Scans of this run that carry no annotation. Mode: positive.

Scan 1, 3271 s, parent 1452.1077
{"mz": [692.6154,693.5972,694.6946,706.6042,707.5958,708.6321,758.5933,759.5985,760.6224,772.6361,773.6381,774.6483,875.5930,941.7014,942.6880,943.7611,1392.1885], "relInt": [958,1000,140,121,109,32,598,810,205,137,185,44,36,78,110,38,79]}

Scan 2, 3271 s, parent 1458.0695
{"mz": [601.6455,690.7065,692.6931,704.6130,706.6666,716.6725,730.6257,742.6325,761.5510,765.6392,766.7305,767.6559,768.8223,780.6116,875.7179,899.7527,925.7115,950.9969,1399.0646,1414.0363,1429.5930,1440.4203], "relInt": [96,129,491,54,59,286,46,360,48,133,1000,83,241,145,98,67,55,96,51,61,63,45]}

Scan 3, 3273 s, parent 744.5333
{"mz": [184.0705,185.0742,186.0749,602.5129,603.5168], "relInt": [1000,123,33,31,216]}

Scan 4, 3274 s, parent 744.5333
{"mz": [184.0043,185.0251,601.6077,602.5627,603.5539], "relInt": [233,36,97,354,1000]}

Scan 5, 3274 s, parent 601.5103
{"mz": [93.0687,95.0843,97.1000,107.0841,109.0998,111.1154,119.0839,121.0995,123.1152,133.0993,135.1149,137.1305,147.1147,149.1303,151.1460,161.1302,163.1458,175.1456,247.2385,263.2332,265.2488,601.5104], "relInt": [239,931,315,221,613,146,88,481,380,155,435,168,89,244,79,120,144,99,114,208,265,1000]}

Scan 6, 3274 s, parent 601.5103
{"mz": [135.1029,137.1721,147.1239,149.1223,163.1156,189.2052,191.2233,235.2058,245.2979,247.2922,263.2171,265.2288,266.1759,301.3496,319.2284,320.2852,321.3915,335.2986,339.3651,509.6541,527.5040,528.5621], "relInt": [116,84,87,171,159,68,81,78,143,273,779,1000,159,149,773,157,285,75,118,130,259,157]}

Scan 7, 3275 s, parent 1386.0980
{"mz": [692.6431,693.6356,694.6292,706.6465,707.6473,708.6935,875.6487,876.6860,877.7583,1326.1145], "relInt": [802,1000,279,124,177,50,67,101,35,39]}

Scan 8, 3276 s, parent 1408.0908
{"mz": [691.7703,692.6134,706.5952,715.9639,716.6334,717.6344,730.6364,875.6918,899.6312,1349.0913], "relInt": [40,1000,121,31,696,40,146,55,90,45]}

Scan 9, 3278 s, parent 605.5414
{"mz": [93.0687,95.0844,97.1000,107.0842,109.0998,111.0790,111.1154,121.0995,123.1152,125.1307,135.1149,137.1306,149.1303,151.1460,153.1254,163.1461,165.1618,247.2386,249.2544,265.2490,267.2645,605.5415], "relInt": [149,1000,522,118,686,34,283,438,305,43,389,134,174,77,61,69,52,147,33,280,85,927]}

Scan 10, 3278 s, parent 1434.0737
{"mz": [692.5830,706.5211,716.6207,717.5887,718.6375,730.5184,731.7476,732.6439,741.6526,742.6201,743.7822,744.6592,756.7593,875.8011,899.8126,900.7246,925.7319,1374.5300,1375.2759], "relInt": [765,92,585,548,304,71,61,61,41,1000,39,35,125,69,44,67,81,32,47]}

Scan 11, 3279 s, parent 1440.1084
{"mz": [692.5955,693.5911,694.6088,706.6357,707.6285,746.6290,747.6223,748.5832,760.6261,761.6007,876.7084,929.6884,930.6963,931.7072,1380.1418,1381.2129], "relInt": [915,1000,161,94,119,601,710,174,124,162,38,93,135,33,71,36]}

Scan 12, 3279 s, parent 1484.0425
{"mz": [601.5177,692.5756,693.5923,694.6013,706.6354,742.5330,768.6157,790.5964,791.5929,792.6805,805.7046], "relInt": [1000,234,245,39,33,772,42,128,202,129,44]}

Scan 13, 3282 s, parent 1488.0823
{"mz": [692.6951,703.6465,704.6361,716.6626,717.5734,730.7400,742.6527,744.6763,746.6772,747.5826,756.6470,758.6036,760.7344,772.7101,784.6552,785.6358,786.6514,794.7883,796.7004,798.7930,967.8436,1429.2631], "relInt": [360,177,668,1000,102,448,932,117,504,110,145,323,146,779,926,113,109,215,375,203,340,181]}

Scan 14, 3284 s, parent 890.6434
{"mz": [226.2545,308.1521,325.1520,347.1088,455.1366,532.6950,548.7856,607.4334,630.7007,655.1435,746.5396,756.1036,831.6294,835.5547,861.5573,872.6569], "relInt": [53,46,137,74,42,80,79,62,178,91,167,182,329,368,123,1000]}

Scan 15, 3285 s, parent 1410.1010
{"mz": [692.5921,693.5844,694.6036,706.5959,707.6963,716.5858,717.5953,718.5750,730.5980,731.5742,732.6239,875.6896,876.6998,899.7832,900.6517,901.6992,1350.1383,1351.1947], "relInt": [1000,791,161,117,93,430,595,300,90,128,61,43,45,44,60,36,76,40]}

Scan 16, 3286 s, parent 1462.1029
{"mz": [690.6292,692.6240,693.6698,694.6354,704.6589,706.7841,716.6176,730.5859,743.6744,746.5947,758.7100,760.6559,768.6559,769.6506,770.6422,772.6379,899.7606,929.7039,1402.0305,1403.1412], "relInt": [66,150,129,32,67,36,1000,158,30,959,56,176,182,232,62,77,50,75,33,69]}

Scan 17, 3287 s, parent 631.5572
{"mz": [93.0687,95.0844,97.0636,97.1000,107.0842,109.0998,111.1153,119.0841,121.0995,123.1152,133.0994,135.1149,137.1306,147.1149,149.1304,161.1304,175.1455,267.2649,273.2542,341.3005,395.3096,631.5565], "relInt": [102,802,102,269,125,504,152,77,218,270,111,150,116,58,67,150,102,106,110,1000,122,901]}

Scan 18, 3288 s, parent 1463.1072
{"mz": [691.7278,692.6052,693.7015,706.6240,716.6160,717.6285,718.6107,730.7472,731.6766,732.6262,746.5651,747.5952,748.6168,758.6105,760.6288,761.6751,772.6198,786.6371,929.6927,955.6785,1404.1063,1405.1222], "relInt": [54,1000,51,165,417,479,354,70,65,96,677,505,98,52,109,87,821,192,64,148,43,86]}

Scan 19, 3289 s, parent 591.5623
{"mz": [141.0931,155.1080,169.2020,183.1276,197.1658,235.1684,247.2901,251.2608,253.2293,265.3173,281.0535,291.2620,309.2542,313.1307,321.1908,323.3008,327.1952,348.3063,517.5540,535.6375,577.3039,591.5643], "relInt": [41,55,56,49,43,47,43,106,190,174,40,125,214,30,54,183,40,34,77,42,38,1000]}

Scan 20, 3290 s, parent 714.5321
{"mz": [146.9797,184.0706,509.4857,531.4669,655.4578,714.5308], "relInt": [311,145,467,131,1000,217]}

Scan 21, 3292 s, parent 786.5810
{"mz": [184.0433,184.9948,186.0119,727.6036], "relInt": [1000,289,117,38]}

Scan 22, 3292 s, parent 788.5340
{"mz": [184.0737,187.2198,428.3448,503.2813,504.2782,524.7380,647.5349,729.6896,745.6210], "relInt": [113,79,154,173,99,107,613,1000,375]}

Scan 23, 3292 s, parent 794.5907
{"mz": [184.0203,184.9841,186.0151,611.5419,653.6081,735.5464], "relInt": [704,183,68,173,123,1000]}

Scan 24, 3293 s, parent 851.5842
{"mz": [437.2529,487.9116,568.4215,580.4314,583.6586,587.0447,597.6337,644.5104,666.5422,668.3947,684.7264,710.4825,715.1862,723.1265,733.5459,747.5044,792.7301,793.7236,808.6570,809.6300,832.8865,833.9207], "relInt": [237,133,247,180,219,168,145,235,1000,524,127,756,259,292,328,155,423,226,139,141,362,690]}

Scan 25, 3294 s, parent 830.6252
{"mz": [184.0126,444.5455,505.0528,548.5264,689.6277,739.1686,770.6362,771.5950,787.4091,803.3470,812.7239], "relInt": [602,111,97,131,148,220,162,1000,220,78,72]}

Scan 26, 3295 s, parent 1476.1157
{"mz": [692.6167,693.5311,706.6676,716.6428,717.6117,718.6411,732.6799,758.6443,759.6622,772.7725,784.6433,785.6435,798.6058,875.7716,941.7856,967.6547,1417.1011], "relInt": [1000,43,96,90,129,220,35,259,139,56,806,59,170,35,32,108,54]}

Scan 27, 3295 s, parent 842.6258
{"mz": [184.0629,343.3354,464.3359,490.3700,502.5031,528.6777,535.4996,546.6074,574.7092,602.6710,656.6282,657.7455,678.2816,694.6042,721.7513,744.7698,754.8523,782.4537,783.6489,786.6277,810.7953,824.7776], "relInt": [1000,92,99,222,70,86,128,103,68,83,181,639,68,103,91,148,81,276,416,97,124,91]}

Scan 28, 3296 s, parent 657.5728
{"mz": [91.0530,93.0686,95.0843,97.0999,99.0791,105.0685,107.0841,109.0997,111.1155,119.0840,121.0995,123.1152,125.0943,131.0838,133.0994,135.1149,137.1304,145.0992,147.1145,149.1303,159.1143,205.1918], "relInt": [346,886,1000,254,79,252,528,525,98,174,462,246,72,132,128,296,84,107,82,114,61,69]}

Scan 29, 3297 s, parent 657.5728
{"mz": [145.0176,161.1177,173.1383,189.1885,205.1347,207.0303,215.1629,217.1343,219.1869,225.1625,249.2560,299.3604,317.2774,318.3242,333.3516,341.3654,349.4113,355.3004,373.3865,389.4628,583.6822,601.7607], "relInt": [68,92,117,64,86,68,210,56,53,60,118,453,89,78,64,571,69,100,1000,86,95,96]}

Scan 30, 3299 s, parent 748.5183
{"mz": [184.0243,364.2666,385.2737,730.5601], "relInt": [158,1000,389,163]}

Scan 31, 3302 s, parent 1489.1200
{"mz": [364.2131,601.5231,716.6059,717.6317,718.5953,719.6390,731.7260,732.6046,742.5530,743.7352,747.8267,748.5745,758.5397,772.6110,773.5996,774.7057,786.5796,901.7330,955.7495,964.8083,1430.1084,1431.2509], "relInt": [33,156,200,197,990,32,44,144,125,35,32,126,43,1000,216,64,155,31,90,37,30,63]}

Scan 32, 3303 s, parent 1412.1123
{"mz": [692.5901,693.5868,694.5795,706.6298,707.6503,718.0376,718.6790,719.6309,720.5817,732.6105,733.5977,875.7914,876.6469,901.6626,902.6599,1352.1617,1353.1453], "relInt": [746,813,219,106,118,74,708,1000,253,113,155,33,98,62,76,88,41]}

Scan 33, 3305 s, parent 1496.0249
{"mz": [364.2357,385.2387,607.6050,730.7000,748.5087,792.6974,970.8119], "relInt": [185,148,92,48,1000,53,169]}

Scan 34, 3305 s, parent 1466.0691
{"mz": [692.5933,693.6242,694.7058,706.7952,707.6882,718.6791,719.6414,720.6656,732.6981,733.7090,746.6745,747.7144,748.6630,761.6394,772.6639,773.6599,774.7148,786.7454,787.7455,930.7732,956.8481,1406.1952], "relInt": [827,904,199,129,125,868,1000,271,126,105,454,613,239,134,640,594,216,108,156,83,85,119]}

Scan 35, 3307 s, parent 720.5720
{"mz": [184.0093,185.0246,186.0190], "relInt": [1000,285,121]}

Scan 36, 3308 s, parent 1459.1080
{"mz": [692.5883,693.6306,694.7020,706.7029,707.6205,716.6094,717.6886,718.6300,732.6469,742.6477,743.6561,756.7222,766.6328,767.6416,768.7469,780.5941,781.6626,901.6351,925.6545,950.7830,1400.2271,1401.2595], "relInt": [657,519,72,106,77,85,128,1000,109,788,145,124,404,524,200,67,120,61,97,61,58,71]}

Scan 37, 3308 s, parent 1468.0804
{"mz": [692.6859,693.6410,694.6952,695.7883,718.8641,719.5955,720.6947,721.6476,722.6545,733.6644,734.6967,746.5993,747.6758,748.6700,749.6447,762.7360,773.7554,774.6791,775.7576,903.7417,931.8757,1408.2013], "relInt": [223,339,362,261,278,806,1000,482,171,197,276,137,468,615,551,138,280,365,205,137,182,198]}

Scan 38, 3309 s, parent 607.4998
{"mz": [135.0830,249.2250,261.2766,265.2802,266.2049,267.1526,268.3120,269.1956,279.2139,279.8612,293.2417,309.2999,322.3134,533.5677,589.5217], "relInt": [39,31,35,117,114,104,45,38,1000,41,34,45,35,59,66]}

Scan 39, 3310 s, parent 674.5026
{"mz": [311.2514,336.2419,364.2761,390.2695,656.5492], "relInt": [197,70,1000,60,140]}

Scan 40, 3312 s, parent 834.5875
{"mz": [184.1332,245.2580,325.1333,504.4265,522.3546,544.6575,566.5160,650.0377,651.7281,654.7703,672.8422,747.6389,775.6028], "relInt": [1000,40,32,156,55,94,100,53,187,265,200,82,195]}

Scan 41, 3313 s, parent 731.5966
{"mz": [184.0586,184.9228,185.8353,266.3284,269.3221,357.3551,420.3457,434.4365,608.5051,672.4210,713.8081], "relInt": [648,79,132,1000,246,140,31,134,125,134,101]}

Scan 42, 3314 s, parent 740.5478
{"mz": [146.9797,184.0706,535.5009,557.4822,599.4941,681.4729,740.5454], "relInt": [246,130,327,151,35,1000,274]}

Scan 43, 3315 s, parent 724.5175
{"mz": [93.0687,95.0844,97.0636,105.0686,107.0842,109.0998,119.0840,121.0995,129.0529,131.0838,133.0993,135.1149,145.0991,147.1147,159.1145,161.1303,203.1764,266.2804,269.2225,335.2535,361.2690,364.2562], "relInt": [92,121,41,51,82,81,89,124,137,59,99,67,43,58,44,63,82,147,41,104,1000,317]}

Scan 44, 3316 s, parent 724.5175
{"mz": [487.0733,541.3191,579.7656,693.2313], "relInt": [1000,245,832,444]}

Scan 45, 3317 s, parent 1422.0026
{"mz": [690.5796,703.8518,704.6113,705.5435,706.5925,716.6158,717.9608,718.6224,719.5335,730.6215,732.6621,887.9396,901.4923,902.7720,1362.9323,1422.0206], "relInt": [43,107,668,36,52,44,113,1000,85,66,128,58,89,38,41,390]}

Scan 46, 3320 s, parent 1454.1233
{"mz": [718.6349,719.6182,720.6242,732.6062,733.6544,734.6478,735.6143,736.5936,748.5998,749.6041,750.6422,902.6895,917.6669,918.6473,919.7544,1394.0817,1395.2043], "relInt": [741,1000,271,82,110,517,592,168,111,144,30,45,57,103,38,59,50]}

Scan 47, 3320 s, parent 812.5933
{"mz": [184.0103,185.0183,186.0439,208.0116,367.1132,528.5001,605.6462,627.7304,650.7462,714.7855,725.6210,753.6433,769.5319], "relInt": [1000,210,84,227,39,41,224,87,31,186,249,65,54]}

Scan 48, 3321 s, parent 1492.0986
{"mz": [718.6077,719.6353,720.7134,732.6566,733.6737,734.6479,745.7390,746.7161,747.6949,748.6655,757.6980,758.6829,772.6405,773.6323,774.7162,786.7149,787.7135,902.7961,955.7467,956.8190,1432.1537,1433.2369], "relInt": [812,1000,177,76,127,331,40,63,44,64,51,298,625,773,206,67,125,42,58,99,93,52]}

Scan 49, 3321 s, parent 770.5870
{"mz": [184.0029,185.0335,186.0122,386.2914,505.2803,629.4814,647.6411,727.5134], "relInt": [1000,281,86,65,66,153,58,865]}

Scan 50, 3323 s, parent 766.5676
{"mz": [183.9987,526.3850,625.5436,707.5387], "relInt": [576,65,1000,109]}

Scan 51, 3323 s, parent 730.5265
{"mz": [184.0706,266.2805,589.5103], "relInt": [1000,215,585]}

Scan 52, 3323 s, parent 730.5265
{"mz": [266.2864,267.3345,420.2855,576.6431,585.7303], "relInt": [1000,329,42,44,32]}

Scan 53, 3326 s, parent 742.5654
{"mz": [184.0752,185.0853,480.4463,502.4032,601.6316,681.6829,682.5914,683.6322], "relInt": [1000,51,33,107,38,47,374,80]}

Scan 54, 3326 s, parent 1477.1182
{"mz": [718.6307,719.6353,732.7156,734.6344,735.6302,736.6111,742.6320,743.6483,744.6315,748.6388,749.6202,756.6351,757.6945,758.6116,759.6464,760.6343,774.5942,917.6598,918.6814,926.6974,1418.1537,1419.2079], "relInt": [373,88,46,1000,563,88,562,672,902,164,89,84,111,156,75,203,46,109,62,37,52,74]}

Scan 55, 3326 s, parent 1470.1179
{"mz": [734.6851,735.6479,736.6244,748.6724,749.6524,750.6771,917.6938,918.6959,1410.1959], "relInt": [861,1000,235,130,160,36,52,75,33]}

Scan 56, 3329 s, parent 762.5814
{"mz": [184.0119,185.0249,185.9947], "relInt": [1000,283,110]}

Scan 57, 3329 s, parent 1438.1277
{"mz": [718.6519,719.6348,720.6401,732.6615,733.6717,734.6659,901.6729,902.7109,1378.2006,1379.1788], "relInt": [841,1000,208,143,171,74,61,97,53,31]}

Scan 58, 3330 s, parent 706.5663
{"mz": [148.0060,267.2629,280.3044,292.3565,402.3099,420.2515,482.4223,560.5930,561.6190,581.2878,582.4838,583.5089,663.5594,688.6688], "relInt": [49,679,228,96,81,153,184,624,928,111,1000,546,74,193]}

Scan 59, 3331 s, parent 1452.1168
{"mz": [692.6433,718.5980,719.7275,732.6951,734.5873,735.5619,748.6555,901.7023,917.6941,1393.1552], "relInt": [45,1000,32,118,639,34,152,32,109,56]}

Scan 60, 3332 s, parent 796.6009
{"mz": [184.0002,184.9755,185.9740,655.6040,753.5203], "relInt": [1000,268,100,40,181]}

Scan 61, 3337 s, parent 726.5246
{"mz": [91.0530,93.0687,95.0843,105.0685,107.0841,119.0839,121.0992,129.0528,131.0838,133.0992,134.1025,147.1145,203.1764,204.1797,266.2804,267.2836,361.2689,362.2719,363.2748,364.2559,365.2592,366.2611], "relInt": [271,297,271,251,198,368,226,375,158,282,163,167,281,196,284,378,532,1000,728,317,403,201]}

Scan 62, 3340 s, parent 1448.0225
{"mz": [688.6857,704.7336,705.7530,706.7342,707.6652,714.5150,716.6033,718.7356,719.6877,724.8448,731.6614,733.8669,743.6658,744.5777,745.6072,746.6731,760.2434,829.7010,888.7681,928.6244,929.9526,1390.0737], "relInt": [70,930,955,758,230,115,139,139,74,65,416,143,76,1000,943,83,63,92,93,118,92,73]}

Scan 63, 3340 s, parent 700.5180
{"mz": [93.0688,95.0844,97.1000,107.0841,109.0998,111.1153,121.0995,123.1152,135.1149,137.1305,139.1096,149.1303,163.1460,219.2071,237.2178,292.2956,311.2538,337.2692,339.2847,390.2715], "relInt": [61,148,103,60,78,44,151,58,144,37,31,65,35,48,54,237,1000,36,82,127]}

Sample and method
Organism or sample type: Homo sapiens
Acquired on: LTQ Orbitrap Velos
Method: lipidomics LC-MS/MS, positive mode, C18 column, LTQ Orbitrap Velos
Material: cultured lung cells, lipid extract
Treatment: pandemic H1N1 influenza virus (Cal04)
Time: 24 h
Strain: Calu-3
Extract: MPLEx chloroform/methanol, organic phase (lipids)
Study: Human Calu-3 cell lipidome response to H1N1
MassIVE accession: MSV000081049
